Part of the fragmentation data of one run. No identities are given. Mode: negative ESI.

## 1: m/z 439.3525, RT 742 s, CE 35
{362.166, 100}
{220.916, 88}
{253.202, 81}
{96.894, 78}
{398.948, 77}
{196.884, 76}
{325.187, 75}
{159.004, 73}

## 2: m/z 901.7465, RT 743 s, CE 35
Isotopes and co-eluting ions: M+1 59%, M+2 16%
{467.166, 100}
{200.206, 98}
{228.875, 97}
{188.201, 97}
{211.943, 96}
{184.107, 81}
{162.995, 80}
{185.173, 79}
{110.115, 70}
{127.076, 68}
{128.887, 64}
{118.025, 62}
{117.046, 61}
{97.904, 56}

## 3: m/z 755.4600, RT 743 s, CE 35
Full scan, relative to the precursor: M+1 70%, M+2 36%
{709.455, 100}
{577.358, 77}
{631.508, 48}
{637.580, 44}
{278.105, 43}
{264.893, 42}
{284.118, 42}
{143.020, 38}
{116.019, 35}
{156.880, 34}

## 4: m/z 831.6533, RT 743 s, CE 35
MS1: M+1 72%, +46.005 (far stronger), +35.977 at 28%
{699.555, 100}
{227.902, 84}
{221.760, 74}
{254.266, 66}
{140.114, 55}
{143.183, 55}
{90.045, 37}

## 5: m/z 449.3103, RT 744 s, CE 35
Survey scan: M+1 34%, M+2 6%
{329.321, 100}
{358.839, 84}
{277.874, 82}
{196.820, 70}
{316.225, 68}
{153.052, 62}
{66.956, 59}

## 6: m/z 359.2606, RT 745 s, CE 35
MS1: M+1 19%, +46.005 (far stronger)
{331.266, 100}
{286.925, 37}
{238.160, 32}
{267.024, 30}
{212.749, 27}

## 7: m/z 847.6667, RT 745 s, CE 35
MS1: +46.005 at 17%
{801.658, 100}
{669.568, 83}
{627.516, 57}
{312.716, 49}
{366.254, 40}
{280.729, 35}
{380.318, 35}
{168.810, 28}
{103.870, 21}
{102.059, 21}

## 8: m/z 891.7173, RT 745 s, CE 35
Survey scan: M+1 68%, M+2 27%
{713.572, 100}
{333.656, 61}
{206.150, 56}
{388.867, 49}
{178.148, 39}
{128.155, 34}
{106.922, 32}
{102.925, 31}

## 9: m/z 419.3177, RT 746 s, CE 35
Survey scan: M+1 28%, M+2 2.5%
{357.282, 100}
{215.121, 51}
{320.269, 47}
{269.736, 46}
{108.861, 43}
{129.958, 39}
{65.010, 36}

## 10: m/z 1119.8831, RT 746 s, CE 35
{941.780, 100}
{781.166, 29}
{359.950, 28}
{376.107, 26}
{457.065, 23}
{159.982, 23}
{498.284, 23}
{136.897, 20}
{114.993, 18}
{120.946, 18}
{109.050, 16}

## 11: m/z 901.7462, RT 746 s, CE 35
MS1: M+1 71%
{439.107, 100}
{893.237, 94}
{538.769, 93}
{360.969, 92}
{500.911, 91}
{323.369, 83}
{257.218, 83}
{273.070, 73}
{162.150, 71}
{209.034, 69}
{121.957, 54}

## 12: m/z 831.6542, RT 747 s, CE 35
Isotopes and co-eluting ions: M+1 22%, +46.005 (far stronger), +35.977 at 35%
{408.331, 100}
{463.744, 97}
{584.257, 95}
{401.461, 87}
{180.926, 79}
{147.969, 74}
{111.109, 62}
{98.048, 50}
{100.928, 48}

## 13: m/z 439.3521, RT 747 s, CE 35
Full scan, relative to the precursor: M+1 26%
{69.983, 100}
{108.060, 97}
{164.815, 93}
{347.313, 84}
{118.998, 83}
{90.115, 81}
{240.991, 75}

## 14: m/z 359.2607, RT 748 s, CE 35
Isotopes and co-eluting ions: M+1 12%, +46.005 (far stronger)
{331.266, 100}
{313.255, 38}
{150.006, 37}
{98.930, 36}
{70.987, 32}
{172.129, 29}

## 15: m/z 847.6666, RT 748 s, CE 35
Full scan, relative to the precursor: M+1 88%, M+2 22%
{801.662, 100}
{669.566, 76}
{627.519, 61}
{674.015, 25}
{769.013, 24}
{240.177, 24}
{341.676, 23}
{322.664, 23}
{350.832, 22}
{169.203, 22}
{143.012, 19}
{110.953, 16}
{120.097, 14}
{108.938, 14}
{101.022, 13}
{103.933, 13}
{105.987, 13}
{105.085, 12}

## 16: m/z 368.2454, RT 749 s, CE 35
{224.076, 100}
{324.092, 98}
{101.042, 37}
{115.016, 37}
{121.969, 37}
{203.082, 37}

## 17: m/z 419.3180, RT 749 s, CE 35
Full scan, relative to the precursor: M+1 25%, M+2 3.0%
{357.281, 100}
{161.959, 58}
{158.167, 48}
{219.219, 47}
{143.002, 45}
{85.876, 44}
{260.193, 43}
{127.032, 41}

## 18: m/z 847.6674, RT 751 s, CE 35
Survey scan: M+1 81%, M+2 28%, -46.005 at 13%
{669.565, 100}
{801.663, 47}
{627.519, 44}
{389.090, 15}
{471.088, 15}
{669.671, 14}
{483.408, 14}
{176.172, 12}
{140.141, 10}
{144.050, 10}
{99.040, 6}

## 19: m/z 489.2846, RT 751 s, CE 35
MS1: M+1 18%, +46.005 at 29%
{112.985, 100}
{294.883, 29}
{164.926, 27}
{384.758, 26}
{315.192, 25}
{451.977, 24}
{254.109, 24}
{137.903, 23}
{425.059, 22}
{88.036, 20}

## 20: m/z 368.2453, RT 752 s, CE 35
{324.091, 100}
{224.076, 88}
{296.096, 60}
{155.857, 32}
{304.151, 29}
{250.876, 26}
{94.015, 25}

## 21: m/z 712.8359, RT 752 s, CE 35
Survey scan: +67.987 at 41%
{304.915, 100}
{174.956, 87}
{440.889, 26}
{372.901, 24}
{318.016, 20}
{91.972, 20}
{174.843, 19}
{429.016, 18}
{313.900, 16}

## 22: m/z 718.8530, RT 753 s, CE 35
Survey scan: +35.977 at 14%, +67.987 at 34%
{174.956, 100}
{242.943, 44}
{395.307, 30}
{99.961, 27}
{217.887, 25}
{594.744, 25}
{174.949, 25}

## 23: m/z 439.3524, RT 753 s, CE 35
{166.923, 100}
{234.910, 45}
{174.955, 45}
{275.946, 28}
{146.960, 28}
{132.035, 27}
{108.032, 26}
{253.797, 26}
{68.076, 26}
{107.911, 24}
{234.202, 24}
{76.900, 21}

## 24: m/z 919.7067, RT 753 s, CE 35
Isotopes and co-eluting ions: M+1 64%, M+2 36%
{742.608, 100}
{874.703, 49}
{741.605, 20}
{610.510, 4}

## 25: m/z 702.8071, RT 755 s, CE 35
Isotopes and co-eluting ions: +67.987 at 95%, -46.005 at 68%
{304.913, 100}
{174.956, 75}
{294.885, 61}
{517.313, 55}
{267.750, 49}
{148.999, 45}
{197.862, 43}

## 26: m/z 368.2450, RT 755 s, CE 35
{224.076, 100}
{324.091, 67}
{296.097, 47}
{207.946, 37}
{141.826, 35}
{75.901, 34}
{319.654, 33}
{183.995, 33}
{201.085, 32}

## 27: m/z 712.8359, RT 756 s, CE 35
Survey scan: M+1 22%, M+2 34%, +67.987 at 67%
{304.915, 100}
{174.956, 82}
{372.902, 45}
{440.889, 42}
{206.132, 19}
{378.916, 17}
{529.038, 16}
{547.694, 16}
{456.415, 16}
{566.404, 16}
{213.163, 15}
{523.567, 15}
{370.812, 15}
{206.897, 14}
{274.009, 13}

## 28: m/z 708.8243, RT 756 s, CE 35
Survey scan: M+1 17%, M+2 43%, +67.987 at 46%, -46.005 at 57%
{174.956, 100}
{164.927, 48}
{232.914, 42}
{520.825, 42}
{117.859, 39}
{523.170, 39}
{226.927, 37}
{242.943, 36}
{366.119, 35}
{88.041, 35}

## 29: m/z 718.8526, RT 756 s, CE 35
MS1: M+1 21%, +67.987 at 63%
{174.956, 100}
{242.943, 62}
{378.917, 57}
{424.317, 37}
{286.848, 34}
{229.090, 30}
{415.152, 30}
{164.207, 30}
{310.930, 30}
{608.781, 29}
{399.340, 28}
{627.702, 28}
{419.851, 27}
{576.725, 27}
{414.689, 27}
{133.950, 27}
{355.327, 25}

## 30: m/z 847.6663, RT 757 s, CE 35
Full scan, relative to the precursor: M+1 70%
{669.566, 100}
{801.662, 78}
{627.519, 37}
{584.652, 15}
{582.244, 15}
{253.858, 13}
{253.838, 13}
{140.859, 11}
{108.004, 9}

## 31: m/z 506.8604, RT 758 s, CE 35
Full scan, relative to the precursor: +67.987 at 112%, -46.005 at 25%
{166.923, 100}
{234.911, 65}
{174.955, 63}
{302.897, 42}
{242.943, 35}
{174.211, 33}
{405.295, 32}
{158.005, 31}
{109.908, 29}
{128.139, 29}
{223.007, 29}
{433.222, 29}
{171.998, 28}

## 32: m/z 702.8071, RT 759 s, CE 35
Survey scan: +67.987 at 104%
{304.915, 100}
{294.885, 59}
{174.956, 46}
{498.846, 44}
{297.190, 40}
{105.969, 40}
{316.326, 37}
{358.121, 36}
{89.104, 36}
{256.269, 36}
{240.988, 35}
{90.040, 34}
{353.293, 34}

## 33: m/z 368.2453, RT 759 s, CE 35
{324.092, 100}
{224.076, 75}
{296.096, 72}
{223.228, 37}
{304.197, 35}
{264.789, 31}
{309.034, 31}
{253.150, 30}
{86.987, 28}

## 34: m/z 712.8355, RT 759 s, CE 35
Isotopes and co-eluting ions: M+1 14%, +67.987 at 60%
{304.915, 100}
{174.956, 85}
{440.891, 24}
{372.903, 23}
{197.918, 16}
{207.789, 16}
{642.979, 16}
{92.078, 15}
{96.052, 14}
{212.058, 13}
{137.845, 13}

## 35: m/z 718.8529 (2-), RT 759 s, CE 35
{173.405, 100}
{174.955, 39}
{378.918, 18}
{310.930, 17}
{242.942, 14}
{672.359, 12}
{453.912, 9}
{469.235, 9}
{1045.903, 9}
{1044.774, 8}
{170.750, 8}
{459.041, 8}
{439.683, 8}
{181.315, 7}
{194.882, 7}
{229.348, 7}
{163.539, 7}
{179.610, 6}

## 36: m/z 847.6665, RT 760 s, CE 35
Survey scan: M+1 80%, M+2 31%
{801.662, 100}
{669.565, 84}
{627.517, 31}
{434.131, 24}
{702.320, 24}
{511.780, 22}
{473.029, 21}
{286.759, 21}
{461.878, 21}
{171.135, 19}
{127.146, 17}
{157.988, 16}
{96.994, 9}

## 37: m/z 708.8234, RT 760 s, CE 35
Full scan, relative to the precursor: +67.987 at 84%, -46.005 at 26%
{174.956, 100}
{436.875, 53}
{216.986, 39}
{99.038, 38}
{280.911, 37}
{368.891, 36}
{317.986, 36}
{448.909, 34}
{376.689, 33}
{560.807, 33}
{140.103, 32}

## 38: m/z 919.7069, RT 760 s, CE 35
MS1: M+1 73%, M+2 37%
{742.607, 100}
{874.703, 48}
{741.604, 22}
{610.509, 3}
{628.521, 2}

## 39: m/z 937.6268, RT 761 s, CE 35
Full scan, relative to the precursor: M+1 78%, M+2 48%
{892.622, 100}
{760.527, 13}
{672.586, 10}
{521.755, 10}
{876.589, 9}
{716.820, 8}
{205.896, 8}
{353.340, 8}
{475.283, 8}
{137.962, 7}
{220.790, 7}
{157.005, 6}
{140.847, 6}
{135.962, 5}
{107.954, 5}
{102.013, 4}
{96.929, 4}

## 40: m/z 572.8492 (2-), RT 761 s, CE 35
{173.407, 100}
{164.926, 66}
{174.955, 52}
{232.914, 45}
{368.887, 41}
{300.900, 26}
{242.942, 26}
{526.338, 18}
{310.929, 15}
{1100.687, 11}
{495.016, 11}
{348.256, 11}
{1037.094, 11}
{213.606, 11}
{236.390, 10}
{155.054, 10}
{289.549, 10}
{244.139, 9}

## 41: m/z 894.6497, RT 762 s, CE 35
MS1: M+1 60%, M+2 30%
{393.372, 100}
{174.125, 89}
{157.931, 68}
{115.015, 61}
{117.939, 60}
{122.016, 54}
{122.033, 54}
{95.881, 49}

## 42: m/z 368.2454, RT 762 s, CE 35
{324.092, 100}
{224.076, 41}
{65.009, 27}
{296.097, 27}
{107.108, 26}
{114.997, 25}
{349.811, 24}
{107.013, 23}

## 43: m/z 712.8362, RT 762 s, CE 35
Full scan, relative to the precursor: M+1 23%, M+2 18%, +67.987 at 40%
{304.915, 100}
{174.956, 56}
{372.902, 26}
{208.895, 14}
{460.927, 13}
{701.781, 12}
{347.987, 12}
{214.826, 12}
{238.743, 11}
{111.044, 11}

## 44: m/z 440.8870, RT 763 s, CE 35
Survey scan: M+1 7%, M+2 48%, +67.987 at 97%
{174.955, 100}
{304.913, 70}
{146.960, 31}
{159.180, 4}
{353.290, 4}
{388.287, 4}
{119.093, 4}
{137.897, 4}
{259.066, 3}
{74.099, 3}

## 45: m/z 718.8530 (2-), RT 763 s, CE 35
{173.410, 100}
{173.400, 49}
{174.955, 44}
{378.916, 42}
{242.942, 29}
{446.903, 19}
{310.929, 18}
{1176.294, 18}
{343.979, 15}
{1062.229, 15}
{352.330, 14}
{961.622, 14}
{329.214, 14}
{324.714, 14}
{398.927, 13}
{399.881, 12}
{178.639, 12}
{198.545, 12}

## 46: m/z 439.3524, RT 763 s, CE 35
{166.924, 100}
{234.911, 65}
{174.955, 41}
{374.859, 27}
{325.704, 26}
{85.065, 25}

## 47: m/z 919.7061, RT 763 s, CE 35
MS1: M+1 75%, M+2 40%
{742.607, 100}
{874.703, 50}
{741.605, 21}
{610.511, 4}
{874.801, 3}
{742.525, 2}

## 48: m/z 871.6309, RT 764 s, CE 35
{380.355, 100}
{711.065, 94}
{690.676, 91}
{177.996, 71}
{142.896, 62}
{99.879, 45}

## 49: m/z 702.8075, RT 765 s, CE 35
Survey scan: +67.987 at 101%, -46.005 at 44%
{174.956, 100}
{304.914, 85}
{294.885, 76}
{164.927, 62}
{379.817, 50}
{118.954, 48}
{692.400, 48}
{501.713, 46}
{430.864, 44}
{244.026, 44}
{377.212, 42}
{371.945, 41}

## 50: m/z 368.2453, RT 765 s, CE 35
{224.076, 100}
{324.092, 88}
{258.841, 36}
{220.820, 35}
{93.006, 33}
{297.913, 30}
{341.700, 29}
{146.004, 28}
{217.132, 28}

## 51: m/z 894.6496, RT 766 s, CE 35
{534.699, 100}
{431.498, 95}
{870.115, 85}
{573.461, 84}
{363.340, 81}
{487.404, 81}
{392.942, 74}
{464.246, 71}
{204.117, 65}
{358.091, 64}
{150.004, 61}
{140.044, 58}
{119.868, 47}
{94.037, 47}
{102.914, 46}

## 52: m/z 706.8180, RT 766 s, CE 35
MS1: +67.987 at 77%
{434.873, 100}
{304.914, 78}
{174.956, 54}
{616.715, 38}
{377.748, 36}
{401.488, 35}
{376.382, 34}
{433.250, 33}
{316.339, 31}

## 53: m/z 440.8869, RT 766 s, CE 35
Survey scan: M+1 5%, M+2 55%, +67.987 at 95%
{174.955, 100}
{304.912, 83}
{146.960, 33}
{387.840, 4}
{167.143, 4}
{83.986, 4}
{123.080, 4}
{139.820, 4}
{138.855, 3}
{134.986, 3}
{411.332, 3}
{118.148, 3}

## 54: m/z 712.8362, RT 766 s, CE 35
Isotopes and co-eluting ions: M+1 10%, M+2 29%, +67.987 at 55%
{304.914, 100}
{174.957, 94}
{440.887, 24}
{372.903, 21}
{339.947, 15}
{121.145, 14}
{172.854, 14}
{239.794, 14}

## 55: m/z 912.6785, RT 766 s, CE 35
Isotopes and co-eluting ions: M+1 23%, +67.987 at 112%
{866.596, 100}
{582.554, 28}
{496.818, 26}
{287.241, 24}
{169.897, 22}
{348.358, 22}
{177.099, 21}
{141.886, 17}
{101.008, 17}
{100.037, 13}
{93.999, 13}
{93.981, 10}

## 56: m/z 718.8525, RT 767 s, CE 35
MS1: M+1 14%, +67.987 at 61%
{174.956, 100}
{242.943, 42}
{444.510, 37}
{552.780, 36}
{378.918, 36}
{169.025, 35}
{511.936, 35}
{278.287, 34}
{408.330, 34}
{138.830, 32}
{267.237, 31}
{106.970, 28}
{313.170, 28}
{462.353, 28}

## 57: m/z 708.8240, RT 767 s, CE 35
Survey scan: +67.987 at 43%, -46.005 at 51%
{314.300, 100}
{265.852, 99}
{366.897, 94}
{244.943, 91}
{237.103, 90}
{555.081, 89}
{296.877, 87}

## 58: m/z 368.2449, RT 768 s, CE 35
{324.092, 100}
{296.097, 47}
{224.076, 45}
{171.158, 45}
{206.906, 42}
{305.357, 41}

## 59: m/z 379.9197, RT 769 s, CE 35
{175.959, 100}
{174.955, 52}
{352.053, 38}
{196.875, 37}
{343.234, 37}
{89.067, 37}
{260.798, 37}
{145.075, 36}
{110.904, 32}
{177.159, 32}
{301.872, 32}
{74.028, 27}

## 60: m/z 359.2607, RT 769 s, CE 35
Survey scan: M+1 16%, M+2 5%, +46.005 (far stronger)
{331.266, 100}
{173.411, 68}
{173.402, 59}
{147.309, 37}
{147.315, 35}
{147.304, 22}
{271.680, 20}
{80.847, 20}
{186.719, 20}
{99.976, 19}
{101.206, 18}
{80.713, 18}
{290.631, 18}
{328.379, 18}
{75.172, 17}
{96.302, 17}
{64.766, 16}

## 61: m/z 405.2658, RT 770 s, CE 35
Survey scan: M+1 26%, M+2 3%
{332.268, 100}
{314.258, 12}
{331.266, 12}
{360.262, 7}
{69.997, 3}
{314.861, 3}
{315.875, 3}
{129.115, 3}

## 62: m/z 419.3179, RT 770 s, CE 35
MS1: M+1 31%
{357.281, 100}
{296.041, 32}
{294.704, 32}
{89.024, 28}
{232.232, 24}
{67.938, 24}
{84.882, 24}

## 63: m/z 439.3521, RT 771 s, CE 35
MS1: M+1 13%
{173.408, 100}
{147.308, 57}
{147.317, 53}
{147.324, 27}
{173.399, 25}
{147.294, 24}
{147.301, 22}
{147.331, 21}
{74.292, 16}
{119.563, 14}
{121.338, 14}
{80.610, 13}
{71.179, 13}
{123.674, 13}
{244.983, 13}
{81.397, 12}
{118.355, 12}
{175.929, 12}

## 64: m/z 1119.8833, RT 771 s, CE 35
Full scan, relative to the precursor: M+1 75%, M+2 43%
{942.780, 100}
{619.049, 51}
{791.475, 42}
{398.292, 40}
{162.927, 39}
{189.242, 37}
{266.166, 37}
{182.171, 34}
{178.811, 31}

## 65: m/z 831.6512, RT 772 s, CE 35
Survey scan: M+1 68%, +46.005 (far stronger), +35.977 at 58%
{556.877, 100}
{535.227, 89}
{335.150, 82}
{285.888, 81}
{400.999, 79}
{676.731, 76}
{228.800, 74}
{211.177, 70}
{135.970, 57}
{103.875, 44}
{95.035, 36}

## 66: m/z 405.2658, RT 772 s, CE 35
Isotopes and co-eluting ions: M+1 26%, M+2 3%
{332.268, 100}
{314.258, 15}
{274.930, 8}
{274.695, 8}
{166.033, 8}
{96.025, 7}

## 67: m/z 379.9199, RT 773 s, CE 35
{174.955, 100}
{175.959, 90}
{73.997, 55}
{312.336, 50}
{138.144, 49}
{88.059, 49}
{78.034, 47}
{112.925, 46}

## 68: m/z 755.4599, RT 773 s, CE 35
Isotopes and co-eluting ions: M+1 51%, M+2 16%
{709.456, 100}
{577.360, 97}
{382.019, 66}
{583.589, 60}
{650.078, 56}
{247.286, 50}
{127.957, 42}
{173.166, 41}
{151.852, 39}
{105.888, 31}

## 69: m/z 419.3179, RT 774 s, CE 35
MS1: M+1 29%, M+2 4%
{357.282, 100}
{252.916, 34}
{291.147, 28}
{134.027, 28}

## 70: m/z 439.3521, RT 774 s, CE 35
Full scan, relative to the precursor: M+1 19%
{173.407, 100}
{279.632, 18}
{91.407, 14}
{76.588, 14}
{65.389, 13}
{83.453, 13}
{86.246, 13}
{296.378, 12}

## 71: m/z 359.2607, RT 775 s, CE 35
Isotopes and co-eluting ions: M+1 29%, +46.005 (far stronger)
{331.266, 100}
{164.927, 90}
{154.898, 47}
{146.961, 37}
{87.934, 34}
{313.256, 33}
{232.914, 33}
{294.687, 30}
{306.135, 28}
{80.026, 27}

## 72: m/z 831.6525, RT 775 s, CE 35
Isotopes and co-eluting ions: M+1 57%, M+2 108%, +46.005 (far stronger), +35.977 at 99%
{669.623, 100}
{584.861, 86}
{625.007, 79}
{513.827, 77}
{711.116, 77}
{301.343, 71}
{435.348, 69}
{167.997, 69}
{162.815, 68}
{238.031, 65}

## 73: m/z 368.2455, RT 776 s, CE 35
{324.092, 100}
{224.076, 62}
{113.108, 53}
{296.098, 52}
{344.363, 51}
{259.175, 46}
{74.977, 46}
{181.872, 42}
{98.952, 41}
{184.218, 41}

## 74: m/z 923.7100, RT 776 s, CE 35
{745.610, 100}
{877.706, 79}
{743.608, 61}
{619.765, 42}
{644.183, 41}
{744.612, 39}
{436.067, 38}
{391.866, 38}
{200.149, 37}
{256.155, 35}
{408.502, 34}
{240.921, 31}
{95.871, 20}
{95.053, 18}

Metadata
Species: Homo sapiens
MS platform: Obitrap ID-X Tribrid
Material: tibial bone
Method: HILIC, negative ESI, metabolomics
Time: 2-10 days (fresh, pre-placement)
Clinical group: deceased body donor
Decomposition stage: Fresh
Study: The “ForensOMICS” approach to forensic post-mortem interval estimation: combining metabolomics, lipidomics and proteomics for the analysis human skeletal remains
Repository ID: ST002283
